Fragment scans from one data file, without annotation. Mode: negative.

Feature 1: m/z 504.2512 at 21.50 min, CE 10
175.025 (1), 368.890 (2), 504.251 (100)

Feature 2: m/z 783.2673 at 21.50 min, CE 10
295.027 (21), 296.030 (2), 317.009 (2), 783.266 (100)

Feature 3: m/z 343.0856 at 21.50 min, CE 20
73.029 (7), 124.991 (11), 191.107 (100), 192.111 (11), 235.097 (8), 343.086 (93)

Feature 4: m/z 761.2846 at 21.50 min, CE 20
295.027 (100), 296.030 (9)

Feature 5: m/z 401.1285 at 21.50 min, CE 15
113.024 (1), 333.191 (1), 401.128 (100)

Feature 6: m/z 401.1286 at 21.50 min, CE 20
79.957 (1), 113.024 (1), 319.155 (1), 321.171 (1), 333.191 (1), 401.128 (100)

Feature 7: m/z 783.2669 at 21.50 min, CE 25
273.019 (5), 291.030 (14), 295.027 (100), 296.030 (9), 317.009 (12)

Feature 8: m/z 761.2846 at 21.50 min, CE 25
215.070 (5), 295.027 (100), 296.030 (9)

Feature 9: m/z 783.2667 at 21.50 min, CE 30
215.070 (8), 273.019 (9), 291.030 (12), 295.027 (100), 296.030 (8), 317.009 (5)

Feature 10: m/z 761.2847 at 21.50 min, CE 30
215.070 (19), 295.027 (100), 296.030 (9)

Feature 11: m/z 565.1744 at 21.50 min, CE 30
100.932 (7), 113.023 (12), 116.927 (100), 117.927 (7), 126.948 (7), 154.943 (8), 170.938 (8), 175.024 (4), 184.954 (20), 194.938 (5), 197.925 (5), 198.933 (8), 212.949 (7), 256.939 (20), 389.269 (4), 390.195 (6), 399.163 (5), 503.174 (10), 521.184 (31), 522.187 (6), 547.163 (7), 565.174 (58)

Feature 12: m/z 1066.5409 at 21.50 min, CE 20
465.136 (8), 600.283 (100), 601.287 (18)

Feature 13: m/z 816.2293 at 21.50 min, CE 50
71.012 (11), 111.007 (8), 113.939 (11), 114.947 (25), 130.942 (10), 141.934 (29), 155.950 (9), 156.958 (13), 158.937 (9), 168.958 (10), 171.945 (100), 172.953 (10), 184.952 (76), 186.932 (17), 199.940 (23), 212.947 (18), 227.935 (9), 230.958 (11), 246.953 (10), 287.956 (16), 300.964 (10), 403.967 (20)

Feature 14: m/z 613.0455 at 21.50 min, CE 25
215.070 (4), 295.027 (100), 296.030 (10)

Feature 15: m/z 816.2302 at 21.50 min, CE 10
411.072 (2), 412.074 (1), 433.054 (1), 509.074 (1), 610.099 (2), 816.229 (100)

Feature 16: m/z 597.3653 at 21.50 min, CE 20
113.023 (2), 175.024 (1), 551.217 (5), 552.221 (1), 553.232 (2), 597.365 (100)

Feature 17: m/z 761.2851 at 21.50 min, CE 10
295.027 (100), 296.031 (8)

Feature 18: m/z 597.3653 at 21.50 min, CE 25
75.008 (1), 85.029 (1), 113.024 (4), 175.024 (2), 193.035 (1), 258.977 (1), 551.218 (7), 552.221 (1), 553.232 (3), 554.232 (1), 597.365 (100)

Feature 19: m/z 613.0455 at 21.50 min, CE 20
295.027 (100), 296.030 (9), 613.045 (12)

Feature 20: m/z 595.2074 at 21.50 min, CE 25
258.976 (6), 549.201 (100), 550.204 (20), 595.207 (8)

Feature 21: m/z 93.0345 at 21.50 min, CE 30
65.039 (6), 93.034 (100)

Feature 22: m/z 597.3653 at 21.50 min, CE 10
551.218 (1), 597.365 (100)

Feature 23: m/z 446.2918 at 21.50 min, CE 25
74.024 (4), 446.291 (100)

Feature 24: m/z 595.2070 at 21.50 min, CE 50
71.012 (14), 72.991 (6), 85.028 (5), 113.023 (5), 118.965 (16), 142.965 (62), 144.980 (8), 156.980 (21), 168.980 (20), 170.960 (100), 174.954 (42), 184.975 (9), 196.975 (26), 198.954 (6), 200.970 (11), 210.954 (7), 213.978 (21), 258.976 (15), 391.284 (5), 417.194 (11), 418.225 (5), 549.201 (8)

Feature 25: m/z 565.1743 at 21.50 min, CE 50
71.012 (4), 85.028 (6), 99.924 (7), 100.932 (14), 113.023 (5), 116.927 (100), 117.927 (7), 126.948 (25), 142.943 (12), 154.943 (14), 170.938 (12), 184.953 (9), 198.933 (3), 389.269 (5), 399.162 (3), 521.184 (5)

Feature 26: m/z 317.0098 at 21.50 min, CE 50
79.957 (11), 102.946 (7), 169.065 (100), 170.068 (7), 185.060 (15), 219.102 (3)

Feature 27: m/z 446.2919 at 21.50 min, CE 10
446.291 (100)

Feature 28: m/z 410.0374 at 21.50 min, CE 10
409.060 (1), 409.096 (1), 409.186 (2), 409.222 (1), 410.037 (100)

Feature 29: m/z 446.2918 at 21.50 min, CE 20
74.024 (1), 446.291 (100)

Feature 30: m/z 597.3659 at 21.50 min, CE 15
113.024 (1), 175.024 (1), 408.183 (1), 551.218 (5), 552.222 (1), 553.231 (1), 597.365 (100)

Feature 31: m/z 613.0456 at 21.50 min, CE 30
215.070 (16), 295.027 (100), 296.030 (9)

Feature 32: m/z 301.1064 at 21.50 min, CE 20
115.040 (1), 164.927 (2), 257.116 (1), 275.127 (8), 301.106 (100)

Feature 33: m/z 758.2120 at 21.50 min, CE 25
215.070 (6), 295.027 (100), 296.030 (8)

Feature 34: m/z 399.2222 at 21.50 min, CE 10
399.142 (2), 399.186 (4), 399.221 (100), 399.273 (3)

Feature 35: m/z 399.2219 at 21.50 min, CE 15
113.024 (1), 399.221 (100)

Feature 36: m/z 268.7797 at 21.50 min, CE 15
126.905 (6), 136.894 (1), 138.891 (1), 138.928 (1), 156.929 (1), 200.881 (1), 222.842 (1), 225.150 (1), 268.779 (100)

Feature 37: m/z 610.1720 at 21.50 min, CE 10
295.027 (1), 394.952 (2), 564.176 (1), 565.178 (1), 610.171 (100)

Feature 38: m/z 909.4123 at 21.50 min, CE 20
85.027 (5), 95.012 (4), 113.022 (65), 175.023 (100), 176.026 (3), 193.033 (11), 267.122 (22), 295.027 (3), 429.193 (5), 441.157 (8), 442.160 (9), 443.151 (46), 443.228 (7), 444.156 (6), 465.136 (25), 465.247 (27), 466.139 (4), 466.251 (5)

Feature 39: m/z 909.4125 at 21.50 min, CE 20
85.027 (4), 113.022 (62), 114.026 (3), 175.023 (100), 176.026 (4), 193.034 (5), 199.006 (5), 267.122 (19), 429.194 (10), 430.198 (6), 441.158 (9), 442.162 (9), 443.157 (28), 443.229 (7), 443.266 (3), 444.097 (4), 444.159 (3), 445.190 (3), 465.137 (20), 465.248 (27), 466.140 (3), 466.252 (7)

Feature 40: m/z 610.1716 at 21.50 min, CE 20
186.932 (1), 188.948 (1), 193.034 (1), 199.005 (1), 199.940 (2), 213.956 (1), 229.951 (7), 231.966 (1), 232.938 (1), 257.946 (2), 275.956 (2), 292.959 (2), 421.146 (1), 444.161 (1), 474.170 (1), 520.175 (3), 521.180 (1), 537.177 (1), 564.172 (1), 565.173 (9), 566.180 (5), 610.171 (100)

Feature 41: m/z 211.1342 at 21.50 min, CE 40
57.034 (5), 59.014 (100), 61.988 (6), 68.996 (19), 79.957 (5), 80.916 (5), 112.985 (7), 116.897 (32), 122.970 (13), 126.905 (16), 136.016 (4), 138.965 (21), 154.960 (16), 165.128 (5), 166.959 (4), 168.065 (4), 182.955 (6)

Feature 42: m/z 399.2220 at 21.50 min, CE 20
113.024 (1), 399.221 (100)

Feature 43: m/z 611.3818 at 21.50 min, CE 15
611.381 (100)

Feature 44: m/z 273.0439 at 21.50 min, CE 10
193.087 (1), 273.044 (100)

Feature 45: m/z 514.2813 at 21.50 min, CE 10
378.918 (1), 446.292 (1), 514.279 (100)

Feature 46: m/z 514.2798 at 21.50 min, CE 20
446.291 (59), 468.273 (2), 514.279 (100)

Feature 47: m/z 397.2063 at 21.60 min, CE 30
96.960 (9), 397.206 (100)

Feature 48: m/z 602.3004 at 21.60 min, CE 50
96.959 (100), 381.210 (7), 602.300 (30)

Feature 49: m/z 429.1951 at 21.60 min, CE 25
96.959 (2), 113.023 (1), 253.016 (1), 349.091 (1), 383.153 (1), 429.195 (100)

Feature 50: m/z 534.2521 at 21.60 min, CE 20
466.253 (1), 534.251 (100)

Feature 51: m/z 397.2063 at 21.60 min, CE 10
397.206 (100)

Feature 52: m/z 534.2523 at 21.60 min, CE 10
534.251 (100)

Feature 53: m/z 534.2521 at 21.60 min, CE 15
534.251 (100)

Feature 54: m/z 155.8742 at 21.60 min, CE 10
57.975 (7), 110.984 (2), 112.040 (1), 155.874 (100)

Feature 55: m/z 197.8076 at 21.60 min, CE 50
119.050 (4), 160.842 (36), 162.839 (100)

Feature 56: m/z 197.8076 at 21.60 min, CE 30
119.050 (4), 160.842 (37), 162.839 (100), 197.808 (18)

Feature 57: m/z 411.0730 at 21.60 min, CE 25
79.956 (3), 80.964 (16), 262.121 (5), 308.126 (3), 314.077 (6), 315.084 (12), 316.091 (4), 329.100 (82), 330.104 (12), 331.116 (3), 396.049 (8), 411.073 (100)

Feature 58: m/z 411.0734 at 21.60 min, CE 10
410.130 (1), 411.073 (100), 411.183 (4), 411.239 (2), 411.274 (1)

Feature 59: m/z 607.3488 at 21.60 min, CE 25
75.007 (1), 85.028 (1), 96.959 (8), 113.023 (3), 114.932 (1), 175.023 (1), 187.005 (1), 295.027 (2), 432.241 (1), 445.189 (1), 509.275 (2), 564.202 (3), 589.338 (1), 607.348 (100)

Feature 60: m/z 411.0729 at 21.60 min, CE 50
79.956 (72), 80.964 (55), 96.959 (33), 102.946 (9), 166.026 (10), 218.058 (10), 219.066 (8), 232.073 (22), 233.081 (59), 234.089 (72), 247.097 (100), 248.102 (16), 249.113 (25), 255.063 (18), 262.121 (34), 271.058 (29), 293.103 (13), 299.053 (53), 300.060 (18), 301.069 (44), 314.077 (12), 316.092 (10)

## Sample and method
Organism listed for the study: Homo sapiens
Title: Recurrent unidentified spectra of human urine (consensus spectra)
